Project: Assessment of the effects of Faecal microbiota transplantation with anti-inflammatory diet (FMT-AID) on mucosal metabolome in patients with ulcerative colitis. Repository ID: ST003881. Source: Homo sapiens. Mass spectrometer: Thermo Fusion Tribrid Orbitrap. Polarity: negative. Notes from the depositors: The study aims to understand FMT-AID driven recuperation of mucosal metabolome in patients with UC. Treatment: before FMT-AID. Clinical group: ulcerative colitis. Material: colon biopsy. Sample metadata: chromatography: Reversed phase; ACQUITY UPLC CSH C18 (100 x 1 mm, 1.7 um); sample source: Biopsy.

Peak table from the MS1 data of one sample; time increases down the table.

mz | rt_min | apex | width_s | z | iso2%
273.1247 | 8.25 | 1.3e4 | 7 | - | -
403.2340 | 8.25 | 1.0e4 | 12 | - | -
491.1927 | 8.28 | 6.3e4 | 5 | - | -
701.4253 | 8.28 | 4.2e4 | 7 | 1 | -
300.0287 | 8.28 | 1.5e4 | 19 | - | -
262.1122 | 8.28 | 1.4e4 | 7 | - | -
189.1134 | 8.28 | 1.4e4 | 19 | - | -
222.0773 | 8.28 | 1.3e4 | 30 | - | -
289.0389 | 8.30 | 1.3e5 | 9 | - | -
179.0350 | 8.30 | 1.2e5 | 12 | - | -
292.9762 | 8.30 | 1.2e5 | 9 | - | -
241.1083 | 8.30 | 1.0e5 | 9 | - | -
251.0095 | 8.30 | 8.6e4 | 11 | - | -
390.9963 | 8.30 | 8.2e4 | 14 | - | -
340.9816 | 8.30 | 6.4e4 | 11 | - | -
173.5382 | 8.30 | 5.3e4 | 12 | - | -
369.9996 | 8.30 | 5.1e4 | 7 | - | -
539.0490 | 8.30 | 4.2e4 | 7 | - | -
321.9789 | 8.30 | 4.1e4 | 9 | - | -
147.0087 | 8.30 | 3.5e4 | 5 | - | -
77.0394 | 8.30 | 3.4e4 | 7 | - | -
810.4057 | 8.30 | 3.1e4 | 7 | - | -
338.9813 | 8.30 | 3.1e4 | 11 | - | -
253.0067 | 8.30 | 3.0e4 | 7 | - | -
545.0661 | 8.30 | 2.9e4 | 7 | - | -
239.0562 | 8.30 | 2.9e4 | 9 | - | -
342.9770 | 8.30 | 2.8e4 | 11 | - | -
332.9688 | 8.30 | 2.8e4 | 7 | - | -
207.0301 | 8.30 | 2.6e4 | 18 | - | -
193.3459 | 8.30 | 2.6e4 | 5 | - | -
305.0646 | 8.30 | 2.3e4 | 12 | - | -
346.9844 | 8.30 | 2.0e4 | 9 | - | -
307.0315 | 8.30 | 1.9e4 | 7 | - | -
147.0451 | 8.30 | 1.8e4 | 7 | - | -
353.0094 | 8.30 | 1.8e4 | 11 | - | -
277.0123 | 8.30 | 1.6e4 | 12 | - | -
313.0003 | 8.30 | 1.5e4 | 11 | - | -
355.1038 | 8.30 | 1.4e4 | 12 | - | -
234.0773 | 8.30 | 1.2e4 | 12 | - | -
319.1302 | 8.30 | 1.1e4 | 12 | - | -
136.8916 | 8.30 | 1.1e4 | 142 | - | -
406.9688 | 8.30 | 1.0e4 | 12 | - | -
202.0721 | 8.30 | 8.7e3 | 78 | - | -
193.0549 | 8.33 | 1.2e5 | 9 | - | -
193.0816 | 8.33 | 8.8e4 | 9 | - | -
397.0131 | 8.33 | 4.2e4 | 16 | - | -
231.1239 | 8.33 | 3.6e4 | 9 | - | -
193.7663 | 8.33 | 2.7e4 | 7 | - | -
193.0603 | 8.33 | 2.4e4 | 9 | - | -
379.0085 | 8.33 | 2.3e4 | 9 | - | -
244.1556 | 8.33 | 1.9e4 | 7 | - | -
376.1341 | 8.33 | 1.9e4 | 7 | - | -
515.0713 | 8.33 | 1.7e4 | 9 | - | -
89.0152 | 8.33 | 1.2e4 | 59 | - | -
452.9669 | 8.33 | 1.0e4 | 12 | - | -
232.9762 | 8.33 | 8.5e3 | 53 | - | -
139.0399 | 8.33 | 7.3e3 | 34 | - | -
458.9836 | 8.36 | 2.9e4 | 16 | - | -
239.1291 | 8.36 | 2.7e4 | 12 | - | -
651.2668 | 8.36 | 2.6e4 | 18 | - | -
197.0819 | 8.36 | 2.5e4 | 21 | - | -
515.2186 | 8.36 | 2.3e4 | 7 | - | -
150.0018 | 8.36 | 1.2e4 | 19 | - | -
432.1814 | 8.39 | 2.4e4 | 9 | - | -
287.1502 | 8.39 | 2.3e4 | 12 | - | -
271.0503 | 8.39 | 2.1e4 | 7 | - | -
513.2344 | 8.39 | 2.1e4 | 5 | - | -
400.1913 | 8.39 | 2.0e4 | 7 | - | -
125.0971 | 8.39 | 1.9e4 | 7 | - | -
465.0006 | 8.39 | 1.2e4 | 14 | - | -
93.0344 | 8.39 | 1.1e4 | 12 | - | -
114.0559 | 8.39 | 9.5e3 | 23 | - | -
205.0871 | 8.39 | 8.1e3 | 25 | - | -
693.2771 | 8.42 | 9.4e4 | 21 | 1 | 10
237.1134 | 8.42 | 2.8e4 | 14 | - | -
431.2290 | 8.42 | 2.7e4 | 12 | - | -
277.0673 | 8.42 | 1.9e4 | 7 | - | -
724.8508 | 8.42 | 1.2e4 | 9 | - | -
233.0672 | 8.42 | 8.9e3 | 12 | - | -
205.0118 | 8.42 | 8.8e3 | 14 | - | -
210.0408 | 8.42 | 7.0e3 | 23 | - | -
171.1026 | 8.45 | 7.9e4 | 11 | - | -
243.1239 | 8.45 | 7.3e4 | 11 | - | -
452.1500 | 8.45 | 6.2e4 | 9 | 1 | -
266.0362 | 8.45 | 3.6e4 | 119 | - | -
381.1070 | 8.45 | 2.2e4 | 7 | - | -
213.0744 | 8.45 | 1.2e4 | 7 | - | -
255.1240 | 8.45 | 1.1e4 | 60 | - | -
526.9712 | 8.45 | 1.1e4 | 12 | - | -
183.0663 | 8.45 | 7.9e3 | 20 | - | -
245.1395 | 8.48 | 3.1e4 | 12 | - | -
331.1302 | 8.48 | 1.8e4 | 12 | - | -
203.1290 | 8.48 | 1.7e4 | 16 | - | -
295.1190 | 8.48 | 1.4e4 | 14 | - | -
375.1663 | 8.48 | 1.4e4 | 7 | - | -
255.1141 | 8.48 | 1.4e4 | 9 | - | -
317.1508 | 8.48 | 1.0e4 | 14 | - | -
297.0364 | 8.48 | 9.6e3 | 114 | - | -
761.2647 | 8.48 | 8.5e3 | 14 | - | -
211.0976 | 8.51 | 2.6e4 | 14 | - | -
89.0258 | 8.51 | 1.2e4 | 59 | - | -
375.1200 | 8.51 | 1.2e4 | 11 | - | -
280.9385 | 8.51 | 1.1e4 | 25 | - | -
529.1944 | 8.51 | 1.0e4 | 11 | - | -
301.0468 | 8.51 | 1.0e4 | 16 | - | -
130.9288 | 8.51 | 9.9e3 | 103 | - | -
256.9554 | 8.51 | 8.7e3 | 18 | - | -
263.1290 | 8.54 | 3.9e4 | 7 | - | -
91.0133 | 8.54 | 3.6e4 | 18 | - | -
289.1659 | 8.54 | 2.5e4 | 7 | - | -
162.0560 | 8.54 | 2.4e4 | 9 | - | -
304.1226 | 8.54 | 1.9e4 | 20 | - | -
267.5458 | 8.54 | 1.4e4 | 110 | - | -
165.9790 | 8.54 | 1.4e4 | 7 | - | -
273.1710 | 8.54 | 1.2e4 | 12 | - | -
153.0920 | 8.54 | 1.0e4 | 14 | - | -
266.0532 | 8.54 | 9.9e3 | 27 | - | -
299.0528 | 8.54 | 9.2e3 | 9 | - | -
179.0714 | 8.54 | 8.1e3 | 18 | - | -
299.9243 | 8.54 | 7.5e3 | 25 | - | -
193.9917 | 8.57 | 1.1e5 | 85 | 1 | -
286.0947 | 8.57 | 2.5e4 | 11 | - | -
275.1502 | 8.57 | 2.1e4 | 11 | - | -
298.9734 | 8.57 | 1.8e4 | 44 | - | -
428.2269 | 8.57 | 1.4e4 | 7 | - | -
209.0949 | 8.57 | 1.2e4 | 52 | - | -
388.0941 | 8.57 | 9.6e3 | 11 | - | -
112.9725 | 8.57 | 9.1e3 | 12 | - | -
114.0195 | 8.57 | 7.8e3 | 18 | - | -
268.9548 | 8.57 | 7.7e3 | 32 | - | -
401.2183 | 8.57 | 6.6e3 | 9 | - | -
199.0976 | 8.60 | 1.1e5 | 9 | - | -
840.3980 | 8.60 | 7.5e4 | 5 | - | -
172.9913 | 8.60 | 4.1e4 | 84 | - | -
322.1145 | 8.60 | 2.8e4 | 171 | - | -
185.0383 | 8.60 | 2.6e4 | 92 | - | -
244.9717 | 8.60 | 1.9e4 | 37 | - | -
243.9470 | 8.60 | 1.1e4 | 73 | - | -
357.1094 | 8.60 | 1.1e4 | 12 | - | -
206.0459 | 8.60 | 9.8e3 | 14 | - | -
171.9469 | 8.60 | 9.6e3 | 18 | - | -
576.8642 | 8.60 | 8.8e3 | 41 | - | -
161.9355 | 8.60 | 8.6e3 | 14 | - | -
181.0506 | 8.60 | 7.1e3 | 12 | - | -
174.9605 | 8.60 | 6.4e3 | 21 | - | -
469.2669 | 8.63 | 1.2e5 | 7 | 1 | -
129.9756 | 8.63 | 6.1e4 | 59 | - | -
173.9261 | 8.63 | 3.1e4 | 80 | - | -
273.0076 | 8.63 | 2.6e4 | 103 | - | -
671.3085 | 8.63 | 1.5e4 | 7 | - | -
155.0713 | 8.63 | 1.4e4 | 30 | - | -
166.9243 | 8.63 | 1.3e4 | 57 | - | -
203.4987 | 8.63 | 1.2e4 | 66 | - | -
240.0807 | 8.63 | 9.1e3 | 60 | - | -
153.0556 | 8.63 | 8.7e3 | 21 | - | -
246.0624 | 8.63 | 8.4e3 | 32 | - | -
239.9973 | 8.63 | 8.3e3 | 34 | - | -
251.1290 | 8.63 | 7.7e3 | 14 | - | -
138.9874 | 8.63 | 7.2e3 | 20 | - | -
245.1032 | 8.63 | 7.0e3 | 12 | - | -
374.9067 | 8.63 | 6.6e3 | 28 | - | -
372.9016 | 8.66 | 2.9e4 | 50 | - | -
277.1083 | 8.66 | 2.8e4 | 9 | - | -
315.0625 | 8.66 | 2.2e4 | 21 | - | -
368.8897 | 8.66 | 1.0e4 | 44 | - | -
218.9724 | 8.66 | 9.3e3 | 43 | - | -
319.1666 | 8.66 | 8.8e3 | 14 | - | -
136.0403 | 8.66 | 8.0e3 | 25 | - | -
208.0544 | 8.66 | 7.3e3 | 11 | - | -
254.0725 | 8.66 | 6.7e3 | 14 | - | -
129.9362 | 8.69 | 2.2e4 | 78 | - | -
260.9023 | 8.69 | 1.2e4 | 100 | - | -
253.9189 | 8.69 | 1.0e4 | 59 | - | -
239.0927 | 8.69 | 1.0e4 | 18 | - | -
103.0035 | 8.69 | 8.2e3 | 36 | - | -
259.1189 | 8.69 | 8.2e3 | 16 | - | -
323.1249 | 8.69 | 8.1e3 | 25 | - | -
303.9137 | 8.69 | 7.8e3 | 23 | - | -
142.9289 | 8.69 | 7.6e3 | 25 | - | -
258.1712 | 8.72 | 9.2e4 | 7 | - | -
159.1026 | 8.72 | 8.1e4 | 9 | - | -
267.1240 | 8.72 | 4.2e4 | 7 | - | -
271.0613 | 8.72 | 3.2e4 | 7 | - | -
178.0509 | 8.72 | 2.7e4 | 16 | - | -
283.1189 | 8.72 | 2.5e4 | 7 | - | -
317.0780 | 8.72 | 2.0e4 | 35 | - | -
174.0020 | 8.72 | 1.8e4 | 53 | - | -
189.1132 | 8.72 | 1.6e4 | 16 | - | -
294.9540 | 8.72 | 1.5e4 | 55 | - | -
394.8910 | 8.72 | 1.4e4 | 48 | - | -
223.0284 | 8.72 | 1.1e4 | 7 | - | -
248.0726 | 8.72 | 9.3e3 | 36 | - | -
311.9346 | 8.72 | 8.0e3 | 32 | - | -
285.1345 | 8.72 | 7.7e3 | 11 | - | -
371.9012 | 8.72 | 7.3e3 | 12 | - | -
231.5533 | 8.72 | 6.9e3 | 12 | - | -
281.1395 | 8.72 | 6.9e3 | 12 | - | -
171.0121 | 8.75 | 1.3e5 | 94 | - | -
180.9731 | 8.75 | 1.1e5 | 83 | - | -
190.9284 | 8.75 | 9.0e4 | 87 | - | -
